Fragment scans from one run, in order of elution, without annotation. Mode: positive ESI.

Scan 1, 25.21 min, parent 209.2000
Mass  Intensity
191.0157  72.5
167.0196  49.2
166.1382  4.3
153.0876  6.1
152.1640  4.9
149.0096  100.0
139.1326  27.3

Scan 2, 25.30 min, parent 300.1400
Mass  Intensity
284.1013  26.8
283.1413  90.4
282.2832  100.0
277.1503  28.4
265.1101  43.6
259.1993  23.4
256.7328  22.2
255.2634  26.5
254.2681  17.6
244.9368  12.3
243.8434  74.0
240.7996  46.0
228.2162  24.6
214.8664  18.9
212.2621  8.8
203.2603  19.2
170.9317  34.2
168.0483  19.2
160.1102  8.9
145.0483  8.9
126.1207  11.0
124.1136  13.2
74.9845  14.9

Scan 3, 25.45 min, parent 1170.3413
Mass  Intensity
1153.5353  72.3
1152.5337  43.2
1136.2344  22.4
1133.7654  17.9
1133.1189  30.9
1113.8673  100.0
1113.0444  24.7
1111.6392  7.8
1083.1110  49.3
1073.6594  15.0
1048.7235  18.9
1047.2069  5.0
1028.1578  19.8
1016.8723  15.6
977.3691  9.1
887.6349  13.6
842.3580  7.6
667.4258  34.2
415.0592  15.2

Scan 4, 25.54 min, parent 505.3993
Mass  Intensity
505.4032  100.0
497.4213  12.4
496.6511  21.1
488.3566  51.9
487.3998  52.5
478.3942  8.2
469.2949  8.9
464.2170  4.4
463.2577  7.9
448.1662  5.8
447.2297  16.1
446.0414  14.3
445.0580  20.0
430.9073  3.8
424.0947  3.5
421.0881  3.3
419.9809  7.2
417.1669  8.1
411.1853  5.4
389.1201  3.5
387.0707  4.2
385.2881  4.6
379.2381  7.9
363.7578  4.5
351.1353  4.4
343.1259  5.3
341.2215  3.4
298.1711  3.5
283.1642  12.6
281.0581  6.2
271.0269  6.8
266.9946  3.9
253.0422  29.2
251.9461  3.5
175.1581  3.7
123.1180  5.4

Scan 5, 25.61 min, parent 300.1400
Mass  Intensity
297.8765  3.4
283.2764  50.6
282.2124  100.0
265.1214  14.3
257.9180  12.1
245.0529  12.1
241.2877  3.7
240.2996  2.2
223.2683  6.7
181.1129  6.6
175.1095  16.6
130.1708  9.7
123.0840  4.0

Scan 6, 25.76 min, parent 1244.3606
Mass  Intensity
1235.8625  6.0
1229.0245  6.1
1228.1124  69.6
1227.1652  100.0
1212.7705  14.0
1209.2113  7.1
1208.3640  3.6
1207.0448  5.4
1203.5228  3.6
1202.8446  6.5
1199.9709  10.3
1192.1753  11.9
1191.1165  9.3
1187.9130  14.7
1186.4529  35.5
1184.2742  11.7
1160.0145  9.8
1145.1796  6.1
1144.5134  6.1
1142.7826  10.0
1135.0204  9.6
1130.1011  9.9
1128.8500  4.9
1112.9216  30.5
1109.8796  7.9
1100.9875  19.7
1089.1906  5.5
1066.1780  7.8
1053.6829  5.4
1038.7798  4.6
963.6506  4.0
931.3286  5.3
863.3286  5.1
796.6588  4.8
640.6036  4.0
632.4366  5.3

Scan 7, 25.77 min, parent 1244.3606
Mass  Intensity
1227.0746  51.3
1226.0914  100.0
1224.3931  4.3
1208.5894  6.9
1201.7991  15.1
1198.7335  7.8
1195.0891  3.3
1186.8541  6.2
1186.0691  3.8
1184.7112  4.4
1183.9691  18.0
1167.8212  6.1
1159.6340  5.4
1156.9893  7.5
1154.8201  3.7
1151.9686  4.5
1126.5060  10.2
1110.5256  4.0
1058.7795  8.2
1043.3843  6.0
923.8138  12.6
908.6275  2.9
829.7159  7.2
728.6331  7.3
700.2668  4.6
647.7016  3.5
604.7120  2.7
564.4142  4.9
471.3937  3.1

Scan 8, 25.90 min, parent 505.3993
Mass  Intensity
497.0079  81.9
488.3936  65.9
487.4252  100.0
486.3916  6.5
469.2482  12.5
463.1861  19.4
459.5260  14.2
449.2911  15.0
448.2420  13.7
447.2187  18.0
446.0575  13.4
445.1937  23.2
428.4396  7.7
420.3511  14.5
417.2104  36.3
405.9052  11.4
389.4398  8.2
385.2726  6.1
375.3971  12.7
364.4048  12.3
355.3256  7.5
343.1691  6.7
341.1520  8.1
333.7082  6.4
300.9621  6.2
284.0721  6.3
283.1469  19.9
282.2148  23.2
281.0229  31.8
269.1011  6.1
267.1372  15.0
253.0463  52.7
223.1976  8.7
221.0221  8.0
206.1598  12.5
175.1712  6.1

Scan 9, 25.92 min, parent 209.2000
Mass  Intensity
192.1266  2.6
191.0656  93.9
182.2350  38.0
166.9532  56.2
153.1654  2.2
149.0114  100.0
139.1507  32.3

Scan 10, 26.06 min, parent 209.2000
Mass  Intensity
191.0831  88.1
182.2150  37.3
167.0550  41.2
153.1646  5.1
152.1298  2.7
149.0514  100.0
139.1341  23.6

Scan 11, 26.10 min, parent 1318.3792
Mass  Intensity
1302.4845  23.9
1301.8799  93.8
1278.2253  38.1
1267.6586  73.3
1262.9238  70.3
1261.8014  30.2
1259.1270  53.0
1238.6058  25.5
1234.8022  24.5
1091.4717  22.0
898.8773  27.8
764.9584  100.0
457.3118  28.0
291.1245  13.5

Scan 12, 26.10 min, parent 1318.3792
Mass  Intensity
1304.8872  42.2
1300.5092  9.7
1299.7457  42.5
1281.3832  100.0
1278.9536  14.1
1275.8414  29.6
1272.9535  60.0
1268.9611  71.6
1259.9946  42.2
1258.6310  35.0
1257.7565  46.3
1233.2433  36.3
1227.8916  45.3
1171.3302  22.7
1127.8693  82.5
1033.9877  19.7
1032.9348  36.5
979.9255  27.8
928.7661  65.8
857.8203  16.9
369.3264  20.0

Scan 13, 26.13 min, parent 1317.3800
Mass  Intensity
1315.6753  28.9
1299.8274  46.0
1298.8674  66.7
1297.1486  34.9
1286.5992  56.1
1276.7628  13.3
1273.1432  37.6
1268.8871  21.2
1262.8766  11.3
1262.2184  22.2
1260.3221  12.3
1259.6002  100.0
1253.5979  40.0
1250.4550  24.5
1235.7079  19.1
1227.4423  33.0
1220.9404  22.9
1204.9993  46.4
1198.1788  46.4
1184.0116  74.5
1182.8571  30.8
1159.8579  14.8
1114.6842  28.4
1112.0334  14.7
1096.0957  49.2
1088.6803  23.8
1081.3105  44.3
1079.5199  36.4
1059.4982  11.1
1035.9036  14.5
689.7004  51.0

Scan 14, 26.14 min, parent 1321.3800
Mass  Intensity
1304.9574  28.6
1304.0566  100.0
1291.2084  19.6
1280.0865  12.8
1279.1071  29.7
1276.7100  35.2
1271.7023  33.5
1267.9498  96.7
1263.4044  8.6
1261.3116  19.1
1222.2150  39.1
1218.3198  32.2
1174.3090  69.5
1173.1334  32.5
1062.5365  41.2
1061.5171  37.1
1015.7000  37.6
933.0157  12.5
928.6529  11.0
920.6839  62.3
825.4243  21.1
688.3369  35.7
563.3640  53.8
324.9479  15.4

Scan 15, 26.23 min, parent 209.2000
Mass  Intensity
191.0916  79.2
167.0319  56.7
153.1671  7.9
152.1909  4.4
149.0122  100.0
139.1632  19.3
100.1094  8.2

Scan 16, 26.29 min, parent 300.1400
Mass  Intensity
283.2778  41.7
282.3304  100.0
281.1666  9.0
264.2579  8.9
245.1360  18.5
242.9972  4.6
227.1697  9.6
226.2045  15.3
223.0180  5.2
215.2025  8.0
200.2542  8.2
124.1480  5.4

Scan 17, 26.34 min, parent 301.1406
Mass  Intensity
301.2005  0.9
301.1868  0.7
301.1456  100.0
301.0746  0.8
301.0602  0.6
301.0269  0.6

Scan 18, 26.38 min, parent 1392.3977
Mass  Intensity
1375.7919  25.3
1374.7917  100.0
1373.8054  16.8
1371.9723  28.9
1359.7732  11.9
1355.7045  13.9
1338.1989  39.8
1334.1350  19.3
1327.8138  9.2
1327.1458  30.4
1307.2965  26.6
1296.6774  8.7
1216.7629  36.3
789.0725  9.1
729.8672  10.5

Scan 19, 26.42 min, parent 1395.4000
Mass  Intensity
1392.8496  28.3
1378.1421  20.9
1377.0753  100.0
1375.8826  32.7
1371.2010  48.2
1361.3016  12.1
1359.9272  46.7
1356.4786  59.6
1355.7894  14.1
1354.3390  27.3
1351.6263  57.5
1340.9608  13.3
1338.1969  42.1
1337.3376  26.0
1335.6368  20.0
1332.7592  13.7
1264.2253  69.2
1216.7299  45.6
1167.9744  45.2
1143.8683  18.9
1141.8173  41.3
1138.9620  10.4
1060.8766  62.8
1054.8411  13.5
1047.1364  83.6
577.2645  9.9
430.2627  26.3

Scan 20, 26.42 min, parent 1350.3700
Mass  Intensity
1333.1460  10.2
1331.9293  3.1
1317.1241  3.6
577.1312  6.0
503.0139  48.6
429.0124  100.0
415.0535  6.4
369.0764  8.1
359.0067  5.0
354.9906  84.4
340.9693  34.2
326.9114  5.2
324.9103  11.6
295.0826  3.5
281.0012  19.9

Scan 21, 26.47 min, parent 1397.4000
Mass  Intensity
1388.5388  14.2
1387.9296  10.8
1381.0732  12.4
1379.9927  38.8
1379.0752  100.0
1362.1177  14.6
1360.7843  14.5
1358.9725  19.6
1357.9274  22.2
1353.2802  3.7
1350.6748  6.4
1346.1847  4.6
1341.9385  23.3
1339.9606  6.8
1339.2351  18.6
1337.7346  27.5
1334.4287  8.6
1328.8984  9.0
1311.6481  16.8
1295.2708  14.7
1280.9851  18.5
1178.9352  5.6
1155.0726  5.7
1149.3422  14.8
1146.0902  13.7
1144.8726  67.7
1143.8192  5.0
1082.1145  8.8
991.9114  45.1
985.8407  8.8
831.5055  5.8
818.6786  32.0
639.8439  3.6
569.4354  8.7
342.1874  6.5
281.9022  14.0

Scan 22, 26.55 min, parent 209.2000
Mass  Intensity
191.0842  79.5
182.1790  24.0
181.1758  2.4
167.0031  51.1
153.1294  3.9
149.0441  100.0
139.0618  18.4
100.1026  5.4

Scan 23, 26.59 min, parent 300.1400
Mass  Intensity
284.9935  2.9
283.2769  62.5
282.2788  100.0
265.1613  11.8
245.1988  23.7
241.1050  7.3
240.1107  20.7
226.1876  2.9
199.1789  9.4
195.1037  2.7
171.0373  4.7
164.1133  4.5
109.1098  3.3

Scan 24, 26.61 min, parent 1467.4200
Mass  Intensity
1449.1299  27.2
1448.3148  7.8
1429.1122  8.2
1426.0875  4.0
1423.1036  13.5
1421.3271  3.3
1413.7994  7.1
1410.9044  11.9
1408.1492  14.2
1407.2310  32.1
1404.2231  9.5
1382.9615  8.0
1382.0833  32.4
1365.8500  5.9
1352.0240  16.9
1327.1483  17.8
1302.6573  4.0
1296.7775  10.5
1179.1282  9.8
1175.0938  7.5
1168.5125  100.0
1153.9010  3.8
1153.0765  12.1
1105.3599  4.8
1083.9818  6.6
963.0970  16.2
932.8478  12.1
926.3907  5.7
813.5917  21.3
581.5699  4.0
378.1530  35.3

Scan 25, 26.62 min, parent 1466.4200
Mass  Intensity
1455.7773  21.4
1450.8619  71.4
1449.0349  71.2
1448.1415  55.3
1446.7238  100.0
1436.4952  17.5
1428.1600  13.8
1424.7944  24.3
1423.6301  69.7
1419.7247  53.4
1413.8805  16.6
1410.0021  18.8
1408.0129  15.3
1407.2433  65.0
1403.9507  30.1
1381.2902  12.4
1379.2045  49.8
1366.1803  19.4
1325.8942  48.1
1322.8281  13.5
1318.6532  81.3
1291.2269  44.6
1187.0182  26.3
1182.9459  17.0
1161.1062  9.5
1153.7911  22.2
1146.1194  39.6
1132.2225  48.5
1118.9469  25.8
1104.9001  7.5
1104.0426  18.5
1083.3654  32.9
898.6984  26.6

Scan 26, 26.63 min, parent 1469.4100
Mass  Intensity
1452.0508  79.5
1451.0780  68.7
1450.0034  100.0
1449.0781  68.2
1443.9541  30.0
1429.1113  8.8
1425.9745  26.1
1418.8971  69.0
1418.0925  76.8
1409.2656  35.5
1405.0654  22.1
1398.4136  16.1
1355.2267  16.6
1350.4569  29.0
1348.6399  48.5
1330.9475  23.4
1329.5945  36.5
1257.2279  30.7
1240.8643  14.7
1212.7577  9.7
1180.8396  36.5
1163.0289  72.9
1150.3007  6.8
1123.3099  6.0
1098.0964  25.5
1056.9597  19.5
942.6744  23.3
925.8329  15.8
889.4647  40.5

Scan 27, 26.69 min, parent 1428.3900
Mass  Intensity
1411.3168  6.7
1410.6522  7.6
1394.7814  5.1
1172.5929  4.9
578.1215  6.2
577.3899  5.5
507.1863  13.4
506.0678  15.8
505.0513  47.1
504.0599  17.0
503.1398  29.8
502.4412  4.8
433.1523  9.9
432.1545  22.3
431.0569  100.0
430.1022  74.1
429.0706  61.0
417.1567  6.0
416.0542  6.8
415.0805  13.6
370.9454  9.0
359.0598  10.3
358.2089  10.1
357.0547  48.1
356.1356  70.0
355.0103  89.4
345.1080  7.1
344.1330  5.9
343.0692  27.2
342.0927  18.8
341.0251  18.3
329.0519  5.7
328.0443  8.0
327.0437  16.1
326.0297  12.0
324.9871  15.6

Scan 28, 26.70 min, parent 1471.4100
Mass  Intensity
1462.0547  25.2
1454.9595  75.2
1454.2299  84.9
1453.1483  100.0
1452.0879  11.2
1450.6910  40.7
1435.8040  14.5
1422.1312  10.9
1413.9514  28.3
1412.1221  27.6
1411.1001  24.4
1409.4360  38.6
1408.4396  12.3
1404.1993  10.1
1400.2397  17.0
1397.7716  48.7
1386.4506  23.7
1371.2181  8.2
1355.1090  17.0
1353.9685  8.0
1343.4707  6.6
1338.7778  20.6
1284.2823  16.5
1229.0383  16.2
1228.3363  7.0
1227.6986  15.6
1225.2920  23.2
1195.7018  22.0
1186.9366  16.5
1137.1177  19.8
1122.9449  8.0
1121.9037  8.4
1107.1479  21.9
925.5959  7.0
802.6753  20.8
743.0603  35.6

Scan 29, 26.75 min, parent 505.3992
Mass  Intensity
497.5346  8.2
496.9323  82.3
488.2846  97.8
487.3711  75.7
474.5180  6.8
469.3075  31.2
464.1163  12.8
463.1158  19.1
462.3621  13.9
449.2972  9.3
447.2338  76.3
446.2159  9.1
445.2547  18.5
443.3942  8.5
421.0499  16.9
418.1078  11.2
417.0899  32.3
416.2762  10.7
393.2036  19.2
390.0814  6.8
389.4113  10.6
387.9409  9.3
368.3903  9.7
343.0586  9.6
299.1313  7.3
284.1293  8.2
283.1186  44.2
282.1897  9.5
281.0973  37.0
271.2830  13.8
269.1135  18.7
267.0377  12.3
254.1413  20.8
253.0529  100.0
235.1106  13.3
207.1699  7.5

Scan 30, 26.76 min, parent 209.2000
Mass  Intensity
190.9908  87.1
168.1313  2.9
166.9508  51.9
153.0790  6.6
149.0022  100.0
139.1768  17.8
100.1307  6.0

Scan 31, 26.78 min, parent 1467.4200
Mass  Intensity
1451.1459  22.8
1449.9845  29.1
1449.0359  100.0
1436.7085  16.7
1434.0190  17.9
1432.1559  11.0
1431.4130  19.2
1424.1407  12.7
1423.3608  25.4
1416.9331  4.7
1414.4868  19.3
1410.0721  15.2
1409.0707  18.5
1408.1791  10.0
1407.2131  16.7
1399.0676  17.9
1388.8062  8.3
1382.8196  6.1
1381.7059  14.8
1378.1757  11.1
1372.8876  9.6
1360.8990  13.6
1349.4025  15.0
1320.3923  5.7
1304.0581  5.3
1271.6292  9.7
1268.8859  12.6
1237.9564  7.4
1131.7729  13.9
1107.2518  10.5
1082.4347  21.3
1028.3903  17.0
980.9044  8.2
869.7909  10.7
723.2635  5.1
664.7773  21.1

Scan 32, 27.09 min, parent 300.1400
Mass  Intensity
285.1796  8.4
283.2224  100.0
258.1556  5.5
257.3134  5.9
245.0419  14.8
240.2668  42.1
239.2826  4.6
229.1454  7.9
225.2711  5.4
212.1719  20.0
194.0703  5.6
171.0536  6.9
129.1182  6.1

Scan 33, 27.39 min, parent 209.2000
Mass  Intensity
191.0030  92.1
182.1733  28.3
167.0222  59.4
166.1222  2.7
153.2013  3.4
152.1829  2.4
148.9902  100.0
139.1497  21.6
100.1026  7.8

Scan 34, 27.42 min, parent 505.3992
Mass  Intensity
497.1662  41.8
488.3604  50.8
487.4028  63.4
478.3433  4.5
476.1019  4.0
469.2064  14.8
467.4818  6.7
464.3185  8.8
463.5006  5.0
460.3633  4.8
447.2283  19.8
446.5181  6.7
445.6695  6.9
431.1400  4.8
429.3212  4.6
420.2117  13.7
419.4243  3.9
417.6721  4.1
416.9360  11.2
408.3552  4.9
401.1933  5.8
386.8219  9.8
373.3127  4.6
361.3387  4.0
357.2350  5.8
343.2468  5.6
336.3156  4.0
309.0554  5.3
283.0609  13.6
282.2498  15.2
281.0459  3.9
268.9256  3.9
267.1027  12.3
253.0644  100.0
249.2996  5.1
137.0803  7.3

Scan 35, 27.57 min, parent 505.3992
Mass  Intensity
497.0708  53.4
495.5283  5.9
488.3475  58.7
487.4022  55.1
482.2737  7.7
477.7088  5.1
471.3644  4.0
469.2674  16.2
467.3789  6.4
463.3135  7.6
462.3723  7.3
461.3762  6.0
449.5007  5.8
448.3594  8.6
447.3608  20.8
446.0929  9.7
445.2435  21.0
443.4196  8.5
431.1549  4.5
421.1868  4.5
417.2664  15.8
412.6912  4.0
407.4333  10.8
399.2498  5.5
385.2647  4.2
377.2966  5.7
365.2950  3.9
341.2215  6.1
320.0987  5.8
297.1779  5.3
283.1370  5.7
281.2490  9.8
277.1327  4.4
269.0770  22.6
253.0295  100.0
186.1845  4.3

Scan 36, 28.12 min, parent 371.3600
Mass  Intensity
371.3586  100.0
315.2958  0.7
289.2798  0.6
275.2650  0.6
274.2636  0.6
261.2493  0.9
260.2458  1.0
258.2317  0.8
245.2189  0.9
244.2143  1.1
234.2298  0.5
220.2161  0.5
217.1858  0.6
216.1821  0.6
190.1703  0.6
176.1511  0.7
162.1364  1.3
161.1323  0.9
150.1357  0.6
149.1339  0.7
148.1209  1.2
147.1173  0.6
136.1202  1.1
135.1178  0.6
123.1168  0.6
109.1009  0.7

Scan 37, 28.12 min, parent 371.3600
Mass  Intensity
289.3056  51.6
288.2311  51.6
287.2783  23.8
275.2596  27.8
274.2097  46.1
261.2401  41.7
260.2302  60.2
259.1916  50.5
258.2091  64.6
248.2130  30.8
245.1672  72.8
244.2062  100.0
243.1754  35.5
235.2239  37.3
234.2081  53.4
231.1270  27.0
230.1904  34.0
220.2482  27.2
218.1899  24.3
216.1447  48.4
206.1903  27.4
205.1724  24.9
204.1805  46.9
190.1480  35.9
189.1855  26.3
176.1372  36.3
175.1462  24.3
163.1291  31.0
162.1265  56.6
161.1486  48.5
150.1049  27.7
149.1171  42.6
148.1372  43.3
147.1111  32.7
136.1197  44.3
135.0969  42.9

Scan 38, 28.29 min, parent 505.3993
Mass  Intensity
505.4035  100.0
497.5885  17.6
496.8507  50.5
489.2318  6.2
488.3636  86.0
487.4205  34.3
486.4904  5.4
477.4749  10.3
475.4621  3.9
464.3022  4.4
450.3932  5.0
449.1789  10.0
448.0239  6.2
447.3705  20.3
446.2667  11.5
445.3037  9.8
431.3613  5.8
428.2222  5.6
421.0908  5.6
406.1874  4.5
389.2440  5.1
385.1614  5.7
378.2787  4.6
377.1456  4.6
361.3246  5.4
339.0344  6.1
325.3769  3.9
308.9448  6.2
269.0634  4.7
267.0760  5.1
254.1086  7.1
252.9258  17.2
243.2992  4.7
234.9590  4.1
221.1044  6.1
193.0485  4.0

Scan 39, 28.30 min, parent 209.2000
Mass  Intensity
190.9932  93.3
182.1471  34.8
167.0223  59.1
166.1003  3.8
149.0281  100.0

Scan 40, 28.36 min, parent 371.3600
Mass  Intensity
289.2702  37.9
288.2694  54.1
287.2590  29.8
275.2510  25.7
274.2623  43.6
261.2493  31.6
260.2457  64.5
259.2164  49.4
258.1905  57.9
248.2338  23.6
245.2561  56.1
244.1674  100.0
243.1957  42.8
234.1634  51.4
230.1692  41.0
220.1641  25.0
219.2124  26.3
218.2070  22.7
217.1576  25.5
216.1846  49.0
215.1969  26.8
205.1770  27.4
204.2589  37.6
203.1437  24.6
190.1400  40.1
189.1501  29.5
176.1548  34.0
175.1488  33.1
163.1723  24.2
162.1368  47.2
161.1125  35.4
149.1177  28.5
148.0980  32.8
147.0971  32.9
136.0705  33.3
135.1181  33.9

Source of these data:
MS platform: LTQ Velos ETD
Run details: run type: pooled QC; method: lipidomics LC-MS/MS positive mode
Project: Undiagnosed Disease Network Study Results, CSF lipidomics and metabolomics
